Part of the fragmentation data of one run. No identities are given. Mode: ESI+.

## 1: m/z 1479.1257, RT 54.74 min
930.8972 999
747.8733 862
747.0764 553
931.8729 519
929.8687 486
748.8104 437
732.7969 394
733.7896 259
731.7961 244
713.8812 195
761.8725 163
720.6617 129
896.9232 118
758.7024 104

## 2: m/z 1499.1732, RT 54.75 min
184.0731 999
124.9997 134
185.0768 109
98.9839 54

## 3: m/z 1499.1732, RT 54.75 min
767.7387 999
950.8206 947
732.7312 647
951.7819 555
766.7174 534
768.7194 496
949.7145 424
731.7249 350
733.7333 311
781.7114 93
780.7432 85
782.7731 54

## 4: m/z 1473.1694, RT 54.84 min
925.7528 999
742.7101 910
731.7446 711
756.7450 83

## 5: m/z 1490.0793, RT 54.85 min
943.7720 999
942.7460 874
759.6873 784
760.7925 631
941.8660 525
732.7971 436
758.7299 418
731.7448 403
733.7373 350
773.7545 251
747.8055 179
718.8328 162
719.7720 140
743.7891 136

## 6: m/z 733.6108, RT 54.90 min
184.0733 999
185.0770 245
186.0775 103

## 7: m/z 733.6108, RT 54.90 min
184.0571 999
185.0697 276
715.8171 150
186.0755 109

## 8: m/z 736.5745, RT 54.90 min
184.0732 999
185.0768 256
186.0776 102

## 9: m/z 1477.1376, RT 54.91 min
742.7985 999
734.7542 945
743.7513 859
735.7386 858
748.7518 127
756.7763 121
757.7745 120
749.7993 116
1418.2753 87
918.8151 62
917.8363 62
926.8616 51
925.8204 48

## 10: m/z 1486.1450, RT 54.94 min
743.6913 999
742.6875 707
744.6722 499
757.7006 144
756.6852 88
926.7502 77
758.7791 67
1427.1832 52
927.7496 41

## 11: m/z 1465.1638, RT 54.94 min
917.7910 999
734.7124 790
731.7975 593
748.7717 85

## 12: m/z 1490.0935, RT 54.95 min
756.7432 999
942.7504 454
941.8455 433
758.7512 405
731.7693 377
759.6831 294
746.6835 275
732.7867 260
743.7852 231
747.7264 212
748.7328 196
744.7530 166
573.6276 160
697.6136 139

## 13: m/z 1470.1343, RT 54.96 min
735.7275 999
734.8461 798
736.6655 285
749.7476 138
748.7460 105
918.8065 62
750.7538 48

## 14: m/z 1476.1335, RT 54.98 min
742.7249 999
734.7176 904
748.7433 136
756.7358 129
917.7798 73
1417.2203 65
925.7826 53

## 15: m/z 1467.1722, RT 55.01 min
918.7651 999
735.7069 919
919.7618 739
732.7526 704
734.6896 612
917.7014 525
733.7659 407
736.7342 371
731.7596 269
749.7124 100

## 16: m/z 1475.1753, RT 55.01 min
926.7371 999
743.7814 838
927.7687 769
732.8477 618
925.7247 539
742.7098 496
744.7317 492
731.8187 443
733.6871 396
757.7267 118
714.0417 76
1415.9760 75
916.8494 64
758.7446 47

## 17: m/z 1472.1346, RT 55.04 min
184.0733 999
185.0769 228
186.0778 111
124.9999 84

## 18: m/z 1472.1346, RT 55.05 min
736.6840 999
737.6741 807
735.6830 752
738.6896 265
734.6859 237
750.7735 136
751.7000 87
749.6868 82
1413.3171 70
919.8086 44

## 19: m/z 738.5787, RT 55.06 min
184.0733 999
186.0777 509
185.0770 456
187.0814 101
124.9999 41

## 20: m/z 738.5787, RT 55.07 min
184.0128 999
185.0363 506
186.0346 434
186.9727 110
679.7322 45

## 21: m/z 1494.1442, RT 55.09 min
760.7100 999
734.6788 906
774.6971 142
748.7243 141
1435.2064 60
943.7605 59
760.0808 55
917.7179 53

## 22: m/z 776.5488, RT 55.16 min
391.3511 999
390.3543 771
392.3667 546
758.6793 427
386.3691 323
387.3794 265
184.0237 228
385.3346 184
198.0868 125
635.7493 60

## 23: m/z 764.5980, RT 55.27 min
184.0732 999
186.0776 421
185.0768 405
187.0811 88

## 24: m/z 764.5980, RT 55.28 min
184.0138 999
185.0079 548
186.0213 512
705.7014 213
187.0072 116

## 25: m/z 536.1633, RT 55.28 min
281.0515 999
299.0620 892
149.0450 684
344.9769 339
415.0374 246
326.9663 167
221.0846 154
341.0182 133
359.0291 127
167.0556 124
147.0659 121
223.0640 99
225.0431 90
239.0953 59

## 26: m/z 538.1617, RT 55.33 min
149.0449 999
283.0484 958
301.0592 891
417.0349 879
281.0512 820
299.0618 749
282.0521 396
300.0623 386
346.9742 348
151.0417 308
361.0256 199
343.0154 190
221.0845 172
328.9631 164

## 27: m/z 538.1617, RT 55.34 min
521.2469 999
505.2296 475
283.0960 122
281.0952 95
520.3018 66
282.1105 51
301.0669 44

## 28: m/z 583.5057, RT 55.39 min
279.2843 999
565.6388 293
269.2525 190
285.2505 171
491.5609 165
509.5699 110
203.1285 95
267.2254 74
287.3300 72
277.2705 71
201.1500 61
261.2755 54
135.0161 52
547.6138 48

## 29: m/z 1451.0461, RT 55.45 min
725.6765 999
726.6553 905
727.8030 469
948.9757 273
365.3895 255
949.9899 248
364.4146 246
724.6136 218
366.3612 192
761.7870 140
1310.1139 131
716.7339 106
585.6832 104
690.8207 97

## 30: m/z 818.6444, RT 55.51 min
183.9872 999
677.6851 564
760.6863 101
526.5278 65
552.4633 64

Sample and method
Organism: Papio anubis
Mass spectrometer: LTQ Orbitrap Velos (Thermo Scientific)
Preparation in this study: Lipid extraction from fetal left ventricle tissue; nanoACQUITY UPLC HSS T3 reverse-phase column, positive ESI, LTQ Orbitrap Velos, m/z 200-2000.
Study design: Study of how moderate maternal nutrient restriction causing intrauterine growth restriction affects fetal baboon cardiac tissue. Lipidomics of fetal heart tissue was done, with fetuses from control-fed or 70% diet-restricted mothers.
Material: fetal cardiac tissue
Title: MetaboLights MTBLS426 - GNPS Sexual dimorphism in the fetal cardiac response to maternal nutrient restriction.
